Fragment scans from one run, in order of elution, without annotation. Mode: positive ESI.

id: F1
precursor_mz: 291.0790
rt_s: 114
masses: [95.0473, 115.0053, 120.0830, 126.9637, 128.1058, 132.0623, 136.0738, 139.0738, 177.0432, 184.0653, 187.0294, 191.0208, 195.0563, 201.0948, 214.9417, 225.0676, 231.0852, 233.0946, 248.0332, 255.1772, 255.9613, 289.0911]
heights: [12, 20, 15, 15, 14, 23, 12, 11, 16, 21, 12, 11, 14, 24, 12, 14, 21, 13, 13, 12, 12, 100]

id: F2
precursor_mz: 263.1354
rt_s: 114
masses: [188.0690, 234.0766, 261.1310, 263.1350]
heights: [6, 3, 100, 28]

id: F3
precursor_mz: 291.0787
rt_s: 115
masses: [85.0798, 115.0087, 126.0265, 135.0255, 156.0768, 169.0310, 177.0419, 178.9995, 181.0371, 199.0875, 201.9856, 205.0144, 207.0623, 216.1064, 231.0823, 240.9995, 247.0819, 249.0384, 251.0950, 269.0437, 270.9132, 289.0898]
heights: [4, 9, 5, 5, 4, 6, 6, 5, 8, 5, 6, 6, 5, 5, 7, 6, 5, 9, 5, 6, 4, 100]

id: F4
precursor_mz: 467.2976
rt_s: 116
masses: [116.0721, 122.0542, 152.0859, 164.0870, 191.0800, 195.0624, 206.0692, 208.0578, 229.1533, 230.1615, 231.1726, 242.0576, 272.9169, 277.0931, 304.0521, 363.1479, 374.0787, 380.9701, 399.0959, 418.0488, 433.0051, 449.0739]
heights: [13, 5, 4, 7, 6, 5, 6, 5, 100, 18, 10, 4, 4, 4, 6, 5, 5, 4, 7, 5, 5, 5]

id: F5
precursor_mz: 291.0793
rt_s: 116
masses: [86.1020, 110.0700, 118.0839, 125.0577, 132.0816, 204.0155, 205.0137, 206.8031, 206.9964, 207.0524, 225.0017, 227.0766, 231.0844, 239.0746, 241.0841, 247.0232, 247.1196, 249.0453, 265.0862, 266.1283, 289.0900, 291.0799]
heights: [7, 4, 6, 5, 5, 5, 4, 5, 4, 5, 5, 9, 4, 4, 5, 6, 4, 4, 5, 4, 100, 90]

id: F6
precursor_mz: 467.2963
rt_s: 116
masses: [86.0986, 116.0690, 180.1760, 181.0334, 193.0540, 217.1519, 229.1542, 231.1781, 254.1039, 290.9696, 299.0277, 324.0157, 326.1461, 343.1943, 348.1133, 371.2529, 390.0740, 404.4857, 429.9508, 443.0409, 448.1593, 452.0765]
heights: [6, 24, 13, 8, 10, 11, 100, 16, 7, 6, 8, 7, 7, 6, 8, 10, 8, 9, 9, 7, 6, 8]

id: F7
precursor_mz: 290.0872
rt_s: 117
masses: [113.0571, 121.0632, 132.1018, 146.0672, 150.0912, 155.0716, 158.0643, 159.0331, 162.0554, 163.0105, 165.0623, 175.0902, 182.0832, 184.9930, 223.0102, 231.0854, 239.0804, 242.1297, 251.0789, 265.1025, 271.1159, 273.0881]
heights: [52, 57, 66, 100, 59, 66, 52, 84, 64, 73, 73, 64, 50, 52, 75, 84, 55, 55, 52, 70, 73, 57]

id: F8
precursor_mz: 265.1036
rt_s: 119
masses: [86.1104, 128.0686, 135.1144, 138.0892, 146.0973, 167.0796, 178.0183, 182.0887, 185.1011, 185.1302, 202.0891, 204.0953, 205.0548, 211.1433, 232.0594, 245.0658, 246.0526, 250.1484, 257.0314, 257.9736]
heights: [72, 35, 67, 61, 65, 70, 72, 46, 52, 43, 41, 57, 52, 100, 35, 37, 35, 46, 46, 37]

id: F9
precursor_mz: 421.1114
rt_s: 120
masses: [136.9312, 140.0024, 167.0663, 188.9875, 203.0991, 213.1258, 220.1113, 224.0900, 231.9717, 255.0584, 268.0714, 296.9734, 303.1278, 304.0587, 343.2502, 349.0900, 378.1114, 402.9927, 413.6809, 419.1876, 419.2667, 421.1126]
heights: [7, 13, 10, 11, 10, 6, 15, 13, 11, 7, 8, 9, 7, 7, 10, 8, 7, 11, 9, 11, 16, 100]

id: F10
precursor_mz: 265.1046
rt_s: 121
masses: [84.0795, 86.0983, 89.0551, 97.0645, 115.0773, 123.0755, 166.9845, 173.0583, 192.0445, 219.1447, 226.1015, 248.1282, 249.1267, 265.1053]
heights: [11, 11, 8, 9, 6, 11, 6, 6, 9, 9, 8, 5, 7, 100]

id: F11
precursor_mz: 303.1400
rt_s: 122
masses: [101.0517, 117.0571, 121.0268, 124.0617, 127.0302, 141.1042, 147.1116, 157.0727, 158.0612, 158.1203, 165.0660, 171.1159, 182.0827, 185.0104, 195.0941, 211.0286, 249.0956, 256.1005, 259.1484, 285.0851, 297.0163, 303.1423]
heights: [8, 9, 9, 8, 10, 6, 8, 9, 11, 11, 8, 7, 12, 9, 10, 7, 7, 8, 12, 7, 6, 100]

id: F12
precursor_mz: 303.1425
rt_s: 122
masses: [93.0706, 126.0932, 129.0226, 133.0639, 163.0191, 172.0723, 183.9995, 185.0705, 185.1307, 190.1191, 196.9502, 197.0395, 213.1378, 223.0279, 239.0952, 241.0723, 260.1284, 285.2352, 287.0710, 292.1052, 301.1519, 303.1411]
heights: [8, 5, 5, 5, 6, 5, 5, 5, 6, 7, 8, 6, 5, 5, 7, 5, 6, 6, 4, 6, 8, 100]

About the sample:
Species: Homo sapiens
Mass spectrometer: maXis impact HD
Material: stool (fecal swab)
Method: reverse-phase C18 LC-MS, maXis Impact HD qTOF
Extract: 90% ethanol-water
Title: American Gut Phase 1 - Metabolomics
